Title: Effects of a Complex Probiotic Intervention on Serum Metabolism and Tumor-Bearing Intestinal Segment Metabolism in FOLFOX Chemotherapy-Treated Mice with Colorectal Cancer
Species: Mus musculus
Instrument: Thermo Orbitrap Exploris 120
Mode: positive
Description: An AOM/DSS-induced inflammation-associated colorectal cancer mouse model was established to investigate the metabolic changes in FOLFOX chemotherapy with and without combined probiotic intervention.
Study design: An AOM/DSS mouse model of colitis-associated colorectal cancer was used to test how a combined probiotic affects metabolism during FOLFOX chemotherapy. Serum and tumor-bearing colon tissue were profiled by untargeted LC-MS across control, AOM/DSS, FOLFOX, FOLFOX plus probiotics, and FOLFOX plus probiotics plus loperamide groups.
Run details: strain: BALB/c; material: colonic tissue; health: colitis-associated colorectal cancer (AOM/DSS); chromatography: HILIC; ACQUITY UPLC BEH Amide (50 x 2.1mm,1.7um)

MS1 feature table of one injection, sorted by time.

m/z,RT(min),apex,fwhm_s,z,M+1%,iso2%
212.043,4.13,4.5e5,3,-,-,-
233.113,4.13,3.5e5,3,-,-,-
289.187,4.13,3.3e5,4,-,-,-
297.143,4.13,3.0e5,8,-,-,-
606.094,4.13,2.8e5,3,-,-,-
336.165,4.14,4.2e5,5,-,-,-
112.087,4.14,3.7e5,21,-,-,-
574.320,4.14,3.2e5,5,1,26,-
315.080,4.16,2.4e6,4,1,11,-
290.146,4.16,2.3e6,4,1,8,5
262.151,4.16,2.2e6,5,1,8,-
313.064,4.16,1.7e6,3,-,-,-
489.115,4.16,1.7e6,3,-,-,-
291.082,4.16,9.8e5,3,-,-,-
329.038,4.16,8.4e5,3,-,-,-
300.084,4.16,6.5e5,3,-,-,-
375.199,4.16,4.7e5,3,-,-,-
338.145,4.16,4.5e5,9,-,-,-
244.022,4.16,3.9e5,3,-,-,-
239.103,4.16,3.7e5,5,-,-,-
364.065,4.16,2.9e5,7,-,-,-
202.107,4.16,2.8e5,5,-,-,-
188.176,4.17,3.3e6,21,-,-,-
170.092,4.17,7.8e5,22,-,-,-
229.155,4.17,7.0e5,22,-,-,-
174.135,4.17,6.7e5,7,-,-,-
182.058,4.17,5.9e5,5,-,-,-
270.169,4.17,5.4e5,6,2,32,-
269.150,4.17,4.5e5,6,-,-,-
402.189,4.17,3.3e5,3,-,-,-
280.092,4.17,3.1e5,15,-,-,-
361.079,4.18,4.1e6,3,1,12,11
261.156,4.18,4.0e6,3,1,8,-
245.150,4.18,3.5e6,4,-,-,-
377.053,4.18,1.5e6,3,-,-,-
345.071,4.18,1.3e6,6,1,10,-
383.061,4.18,5.2e5,3,-,-,-
405.210,4.18,4.3e5,3,-,-,-
490.226,4.18,3.5e5,3,-,-,-
404.226,4.18,3.1e5,12,-,-,-
544.284,4.19,6.8e5,5,1,24,-
204.087,4.19,6.1e5,6,-,-,-
343.234,4.19,5.3e5,6,-,-,-
447.068,4.19,5.1e5,3,-,-,-
356.076,4.20,2.3e6,3,-,-,-
110.071,4.20,8.9e5,21,-,-,-
378.058,4.20,7.6e5,3,-,-,-
654.096,4.20,6.0e5,3,-,-,-
374.215,4.20,5.0e5,8,-,-,-
323.169,4.20,4.0e5,3,-,-,-
357.225,4.20,3.6e5,8,-,-,-
242.079,4.20,3.2e5,8,-,-,-
349.054,4.21,1.2e6,6,1,11,-
371.036,4.21,5.0e5,6,-,-,-
137.046,4.21,3.8e5,30,-,-,-
390.210,4.21,3.8e5,8,-,-,-
346.208,4.21,3.4e5,7,-,-,-
1010.182,4.21,2.6e5,3,3,115,-
308.102,4.23,2.7e6,3,-,-,-
275.171,4.23,1.5e6,3,1,10,-
165.051,4.23,9.4e5,26,-,-,-
259.093,4.23,9.4e5,2,-,-,-
343.209,4.23,7.0e5,10,1,17,-
189.179,4.23,3.1e5,21,-,-,-
284.053,4.24,2.3e6,5,1,9,-
375.199,4.24,1.7e6,3,-,-,-
324.046,4.24,1.2e6,5,1,9,-
302.064,4.24,8.5e5,5,-,-,-
407.229,4.24,6.1e5,5,1,23,-
420.163,4.24,5.8e5,4,-,-,-
140.002,4.24,5.1e5,26,-,-,-
146.165,4.24,3.9e5,16,-,-,-
340.020,4.24,3.4e5,6,-,-,-
531.293,4.24,3.1e5,4,2,58,-
619.269,4.25,9.7e5,3,-,-,-
362.204,4.25,6.5e5,4,-,-,-
361.183,4.25,4.2e5,5,-,-,-
315.172,4.25,3.5e5,6,2,28,-
289.162,4.26,1.6e6,5,1,11,-
233.150,4.26,1.4e6,6,1,11,-
374.156,4.26,1.2e6,3,-,-,-
263.087,4.26,7.8e5,5,-,-,-
653.112,4.26,7.4e5,4,-,-,-
397.256,4.26,6.7e5,6,1,18,-
245.077,4.26,4.6e5,3,-,-,-
191.139,4.26,3.8e5,22,-,-,-
432.221,4.26,3.7e5,4,-,-,-
140.093,4.26,3.2e5,8,-,-,-
270.145,4.26,2.7e5,7,-,-,-
257.150,4.26,2.7e5,5,-,-,-
376.194,4.27,6.3e5,4,-,-,-
299.085,4.27,5.8e5,3,-,-,-
484.117,4.27,3.6e5,3,-,-,-
290.146,4.28,1.7e6,4,1,10,-
314.121,4.28,7.8e5,6,1,8,-
262.140,4.28,3.3e5,8,-,-,-
249.072,4.28,3.2e5,4,-,-,-
428.037,4.30,2.5e6,5,1,12,-
276.155,4.30,2.0e6,4,1,11,-
208.118,4.30,1.1e6,46,-,-,-
340.081,4.30,6.1e5,3,-,-,-
450.019,4.30,5.7e5,5,-,-,-
234.087,4.30,3.7e5,4,-,-,-
360.140,4.30,3.3e5,3,-,-,-
324.059,4.31,9.9e5,6,1,9,-
255.134,4.31,7.5e5,7,1,12,-
583.149,4.31,3.8e5,4,-,-,-
346.041,4.31,3.6e5,6,-,-,-
480.280,4.31,3.3e5,3,-,-,-
253.118,4.31,2.9e5,8,-,-,-
157.080,4.32,9.4e5,22,-,-,-
200.953,4.32,6.4e5,5,-,-,-
219.134,4.32,5.5e5,7,-,-,-
223.075,4.32,4.4e5,16,-,-,-
181.028,4.32,4.1e5,26,-,-,-
216.927,4.32,3.0e5,4,-,-,-
225.123,4.33,1.9e6,6,1,11,-
204.134,4.33,1.0e6,6,1,8,-
431.236,4.33,8.4e5,5,1,20,-
266.160,4.33,8.2e5,6,1,11,-
219.005,4.33,5.6e5,4,-,-,-
574.809,4.33,5.2e5,4,2,56,-
313.030,4.33,4.6e5,4,-,-,-
535.164,4.33,2.8e5,3,-,-,-
273.037,4.33,2.8e5,5,-,-,-
239.139,4.34,2.8e5,6,-,-,-
364.065,4.36,9.8e5,6,1,11,-
249.144,4.36,4.2e5,6,-,-,-
386.047,4.36,2.9e5,6,-,-,-
175.119,4.37,2.5e6,19,1,7,-
329.193,4.37,2.3e6,6,1,13,-
72.081,4.37,1.4e6,19,-,-,-
122.081,4.37,9.8e5,25,-,-,-
223.082,4.37,9.1e5,6,1,10,-
89.107,4.37,9.0e5,18,-,-,-
243.026,4.37,6.3e5,8,-,-,-
261.156,4.37,4.8e5,4,-,-,-
261.144,4.37,3.8e5,11,-,-,-
313.112,4.37,3.6e5,3,-,-,-
612.128,4.38,5.1e5,3,-,-,-
433.204,4.38,3.6e5,2,-,-,-
236.150,4.38,2.6e5,5,-,-,-
351.698,4.39,4.4e5,3,2,39,-
427.095,4.40,3.5e6,5,1,16,7
399.145,4.40,8.0e5,4,1,20,-
449.077,4.40,7.1e5,4,1,16,-
257.150,4.40,5.1e5,3,-,-,-
457.252,4.40,4.8e5,4,1,22,-
690.597,4.40,3.7e5,3,2,51,-
690.347,4.40,3.2e5,3,2,89,-
170.058,4.41,1.3e6,8,1,4,-
845.400,4.41,6.1e5,2,-,-,-
205.118,4.41,5.6e5,6,-,-,-
305.001,4.41,4.4e5,13,-,-,-
88.076,4.41,3.9e5,28,-,-,-
142.948,4.41,3.7e5,6,-,-,-
271.152,4.41,3.3e5,4,-,-,-
320.975,4.41,3.2e5,9,-,-,-
351.662,4.41,2.7e5,3,-,-,-
283.019,4.43,2.0e6,4,1,7,-
149.128,4.43,1.1e6,4,-,-,-
225.016,4.43,5.1e5,4,-,-,-
298.993,4.43,4.1e5,5,-,-,-
588.788,4.43,3.3e5,4,2,59,-
402.979,4.43,3.3e5,4,-,-,-
521.067,4.43,3.2e5,4,-,-,-
261.037,4.44,1.3e6,4,1,6,-
718.379,4.44,8.2e5,3,3,108,-
278.063,4.44,5.9e5,4,-,-,-
419.225,4.44,4.8e5,4,1,21,-
329.716,4.44,4.8e5,4,2,28,-
664.172,4.44,4.5e5,4,1,29,-
293.098,4.46,1.5e6,9,1,11,-
235.071,4.46,1.5e6,5,1,11,-
235.092,4.46,9.6e5,12,-,-,-
424.038,4.46,3.3e5,7,-,-,-
584.133,4.47,2.5e6,3,1,23,-
233.149,4.48,3.7e6,3,1,11,-
543.969,4.48,1.0e6,3,3,92,-
156.042,4.48,3.2e5,7,-,-,-
244.165,4.50,5.8e5,8,1,12,-
599.741,4.50,5.6e5,3,-,-,-
433.215,4.50,4.8e5,5,1,17,-
338.076,4.51,2.3e6,4,1,9,-
164.008,4.51,1.5e6,7,-,-,-
402.056,4.51,8.6e5,7,-,-,-
389.132,4.51,6.1e5,5,1,14,-
220.003,4.51,4.4e5,6,-,-,-
179.982,4.51,4.2e5,6,-,-,-
522.259,4.51,2.6e5,3,-,-,-
305.027,4.52,1.5e6,5,-,-,-
424.065,4.52,1.5e6,5,1,7,-
375.098,4.52,8.9e5,6,1,13,-
302.163,4.52,4.9e5,5,2,27,-
446.046,4.52,4.8e5,5,-,-,-
508.003,4.52,3.6e5,5,-,-,-
400.225,4.52,3.5e5,3,-,-,-
565.084,4.52,3.5e5,4,-,-,-
543.075,4.52,3.5e5,5,-,-,-
422.978,4.52,3.0e5,5,-,-,-
